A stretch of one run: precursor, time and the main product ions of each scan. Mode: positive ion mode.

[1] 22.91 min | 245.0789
84.959 100
201.072 69
190.944 57
141.906 52
84.081 50
157.896 49
140.872 49
98.972 35
220.806 32
160.898 30
213.230 17
213.115 15
201.100 10
173.168 9
84.996 5
213.075 5

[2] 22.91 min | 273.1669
95.014 100
142.937 67
160.884 64
273.165 44
97.085 26
251.209 26
99.976 18
86.996 14
249.034 13
271.285 13
213.214 10
238.934 8
189.111 8
97.096 8
142.981 6
160.944 4

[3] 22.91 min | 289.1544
84.960 100
259.103 100
107.976 76
185.892 75
90.976 71
161.090 49
289.158 43
158.887 38
227.138 11
278.192 10
208.774 10
161.126 8
80.877 8
259.177 8
108.004 6
161.147 6
153.905 6
81.049 5
91.004 5
85.002 4
91.124 3

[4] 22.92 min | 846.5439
625.001 100
780.538 98
710.673 51
801.662 49
817.271 45
393.001 42
816.589 42
291.217 40
814.727 40
788.465 39
781.602 37
844.069 35
781.555 32
597.669 31
773.490 30
801.741 30
637.354 29
846.537 29
615.316 26
782.457 26
448.236 24
707.439 21

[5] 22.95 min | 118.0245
86.952 100
90.986 67
80.091 13

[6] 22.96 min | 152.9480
98.068 100
95.075 77
109.103 39
93.971 38
109.125 6

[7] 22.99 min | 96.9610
75.558 100
81.090 41
75.566 37

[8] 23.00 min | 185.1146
99.968 100
98.962 85
130.160 51
72.043 33
97.989 29
101.956 22
86.975 18
131.923 11
84.945 10
86.940 9
101.098 7
86.950 6
146.022 6
100.011 3
99.004 3
83.056 3
129.159 2
72.094 1

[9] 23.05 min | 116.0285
76.932 100
72.987 99
74.931 67
70.065 61
81.957 11
73.021 7
74.957 7
70.099 4
76.974 3

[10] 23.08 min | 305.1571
305.157 100
84.960 21
251.821 13
185.893 9
83.084 5
247.054 3
219.861 3
97.069 2
80.946 2
179.111 1
85.012 1
247.094 1
201.213 1

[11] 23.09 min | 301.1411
215.837 100
99.987 82
90.063 70
271.150 67
213.889 63
178.883 61
231.901 30
172.862 26
243.972 25
185.992 19
195.023 11
178.920 8
231.932 7
213.928 6
215.898 6
100.032 5
271.225 5
213.974 4
90.100 4
230.902 3
84.046 2

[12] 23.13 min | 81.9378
81.939 100
72.941 35

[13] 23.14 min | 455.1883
455.188 100
220.934 87
424.810 84
80.947 74
443.543 26
301.765 25
194.936 19
415.782 17
270.804 15
386.773 13
220.997 6
270.826 5
424.897 4

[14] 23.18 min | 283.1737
72.985 100
247.873 68
191.932 40
110.070 24
153.041 18
90.974 17
132.859 16
179.115 7
73.021 4

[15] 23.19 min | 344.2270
136.061 100
98.984 89
133.084 86
213.907 76
164.053 57
167.888 48
172.860 34
202.840 33
252.908 33
305.306 16
272.845 10
252.825 8
136.113 5
252.945 4
164.101 4

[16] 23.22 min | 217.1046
176.959 100
96.960 100
128.871 100
136.930 99
172.861 64
141.919 53
136.059 28
114.964 25
137.886 21
137.141 9
210.810 8
74.899 6
172.920 6
96.997 6
137.001 5
111.039 4
177.035 3
97.016 2

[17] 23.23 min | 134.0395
86.018 100
60.985 94
76.004 61
87.024 46
67.924 36
62.980 28
104.007 21
64.929 14
74.999 12
118.913 11
61.006 8
67.940 8
86.051 6
119.088 4
61.025 3
76.036 2
86.068 2

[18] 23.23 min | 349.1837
349.183 100
266.833 23
86.029 16
158.046 15
306.331 12
245.855 10
137.063 10
243.137 9
224.835 7
247.132 6
306.114 4
222.023 3
150.979 3
269.174 2
306.378 2
304.792 2
311.066 1
266.878 1
224.866 1
137.091 1

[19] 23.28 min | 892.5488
732.456 100
861.447 61
686.582 54
798.520 53
548.120 41
849.118 34
849.698 27
582.667 21
818.640 12
847.508 8
576.746 6
826.602 6
573.048 5
862.574 5
769.752 4
816.948 4
853.413 4
582.719 3
240.861 3
612.113 3
820.871 3

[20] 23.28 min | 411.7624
247.866 100
97.028 92
116.070 83
248.804 67
275.761 60
317.241 54
345.798 47
293.030 34
318.184 30
307.135 24
97.051 13
349.790 13
98.976 12
324.016 11
295.688 10
273.075 8
367.032 7
349.758 7
116.118 5

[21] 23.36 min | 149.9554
66.018 100
96.936 34
82.011 26
135.028 24
66.052 5

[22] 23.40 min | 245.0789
141.900 100
129.879 49
219.825 47
72.936 45
136.059 41
126.971 39
229.881 35
155.859 30
162.906 29
205.917 26
137.960 25
189.198 19
232.839 19
168.869 15
209.227 14
184.947 7
79.910 7
204.006 5
219.898 4
205.970 3
229.930 3
72.963 3

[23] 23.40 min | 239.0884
134.886 100
195.088 49
179.990 46
156.889 35
164.829 27
213.891 24
151.917 19
150.914 17
225.870 10
198.931 7
134.940 7
116.070 6
163.852 5
136.048 5
156.928 3
164.887 3

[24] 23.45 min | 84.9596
84.959 100
85.024 3

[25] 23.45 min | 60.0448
60.043 100
60.051 74

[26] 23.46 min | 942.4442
61.039 100
867.754 48
896.391 42
412.471 39
855.007 33
757.933 29
773.830 23
711.394 21
845.025 20
867.496 13
290.855 13
636.832 9
867.240 8
926.538 8
935.778 8
867.527 8
200.788 7
190.166 6
896.450 5
535.670 4
884.021 4

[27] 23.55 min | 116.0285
62.982 100
72.936 63
88.077 42
86.016 40
72.987 29
70.063 23
63.014 7
72.961 4
88.119 2
73.014 2

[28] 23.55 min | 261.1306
136.060 100
128.869 60
119.035 60
201.883 52
232.872 52
230.887 47
155.065 40
93.973 32
157.895 31
178.894 27
127.887 26
149.905 26
261.127 25
190.851 24
206.846 23
231.856 22
171.944 20
227.809 17
136.094 9
119.076 7
81.074 6
136.111 6

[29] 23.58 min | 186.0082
96.961 100
86.975 18
85.944 11
151.878 9
99.970 7
86.945 7
101.962 6
70.949 6
87.936 5
97.964 5
75.949 5
98.962 5
61.929 4
101.058 4
126.972 4
115.961 4
100.933 3
114.970 3
73.944 3
143.920 2
97.077 2
107.963 2

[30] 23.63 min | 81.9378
67.933 100
81.940 90
77.277 15

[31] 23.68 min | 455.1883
302.820 100
396.729 87
383.378 52
349.743 43
384.134 27
334.941 26
349.764 21
266.229 19
347.008 17
117.906 16
67.060 13
311.735 10
86.870 9
207.024 8
383.435 4

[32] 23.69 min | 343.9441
277.282 100
315.116 90
151.047 77
302.801 54
242.793 53
287.805 48
286.809 45
164.872 32
160.089 17
277.332 9
255.063 6
242.869 5
315.215 3

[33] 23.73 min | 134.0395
86.017 100
118.921 55
116.027 54
78.996 52
75.005 45
88.013 44
60.985 28
102.011 27
92.903 13
79.011 10
86.051 7
116.055 5
79.026 4
102.031 4
116.075 3
88.053 3
118.062 2

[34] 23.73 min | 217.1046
201.882 100
84.961 96
96.959 95
115.971 86
175.919 61
136.871 43
136.922 35
136.135 26
168.034 24
136.066 18
187.242 16
84.986 10
201.936 9
116.021 4

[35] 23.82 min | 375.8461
136.059 100
280.292 56
109.049 51
297.849 47
339.828 38
299.806 25
298.936 14
317.183 12
255.822 12
119.833 10
370.749 10
136.086 9
340.862 9
153.140 7
292.180 5

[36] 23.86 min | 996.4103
925.478 100
568.521 51
711.932 34
905.688 31
198.856 27
958.331 22
924.420 15
828.324 15
198.888 5

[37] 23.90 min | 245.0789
172.864 100
90.054 74
227.899 58
220.839 40
157.895 31
212.873 25
105.994 13
172.902 8
144.920 8
172.926 6
90.091 3
220.878 3
138.848 3

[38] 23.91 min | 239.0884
84.959 100
118.918 80
135.870 67
138.966 63
130.028 60
96.936 45
136.058 36
72.936 28
212.074 27
109.970 26
132.904 21
152.903 20
148.058 17
181.930 14
86.035 13
231.021 7
130.065 6
198.964 5
135.920 5
139.032 4
84.994 4
72.950 4

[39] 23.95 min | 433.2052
155.067 100
362.258 85
376.771 65
433.200 45
328.749 31
261.815 28
355.783 27
403.837 20
353.801 17
398.715 16
390.242 14
312.792 12
404.789 9
155.119 6
270.306 6
155.134 6
358.954 5
376.854 5
362.341 5
362.368 3
310.768 2

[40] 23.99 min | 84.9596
80.419 100

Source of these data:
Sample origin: Homo sapiens
MS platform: 6540 Q-TOF LC/MS
Material: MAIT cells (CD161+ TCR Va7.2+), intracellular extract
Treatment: IL-12/IL-18 cytokines
Time: 16 h
Study: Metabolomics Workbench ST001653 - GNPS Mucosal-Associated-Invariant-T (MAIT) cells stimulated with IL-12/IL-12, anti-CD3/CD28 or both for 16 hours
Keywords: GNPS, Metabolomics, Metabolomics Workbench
